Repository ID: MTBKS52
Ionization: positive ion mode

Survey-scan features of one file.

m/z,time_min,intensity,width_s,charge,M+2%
212.048,1.81,9.0e0,4,-,-
172.058,1.82,2.7e1,4,-,-
148.064,1.82,2.1e1,9,-,-
290.564,1.82,1.4e1,4,-,-
104.108,1.82,1.4e1,4,-,-
186.954,1.82,1.4e1,5,-,-
219.136,1.82,1.3e1,4,-,-
114.057,1.82,7.1e0,6,-,-
229.158,1.83,4.8e1,3,-,-
487.047,1.83,1.5e1,5,-,-
159.030,1.83,1.4e1,3,-,-
152.053,1.83,7.6e0,4,-,-
128.954,1.84,3.4e1,5,-,-
520.028,1.84,1.6e1,3,-,-
157.007,1.85,6.1e0,5,-,-
283.122,1.86,9.1e0,3,-,-
275.996,1.86,6.1e0,6,-,-
337.085,1.87,1.2e1,4,-,-
241.155,1.88,4.9e1,9,-,-
229.154,1.88,3.6e1,3,-,-
205.036,1.88,3.3e1,10,-,-
298.565,1.88,2.0e1,5,-,-
111.022,1.88,1.0e1,5,-,-
115.963,1.88,7.7e0,4,-,-
129.012,1.88,7.1e0,4,-,-
290.981,1.89,4.5e1,3,-,-
355.067,1.89,4.5e1,4,-,-
361.008,1.89,1.7e1,2,-,-
102.032,1.89,8.1e0,4,-,-
275.996,1.89,6.1e0,6,-,-
128.951,1.89,3.0e1,6,-,-
219.131,1.89,3.0e1,3,-,-
535.195,1.89,9.1e0,5,-,-
190.955,1.89,8.1e0,4,-,-
259.043,1.90,3.2e1,4,-,-
668.934,1.90,7.1e0,4,-,-
213.983,1.91,3.1e1,4,-,-
172.951,1.91,8.1e0,4,-,-
148.066,1.91,7.1e0,4,-,-
221.101,1.92,1.2e1,5,-,-
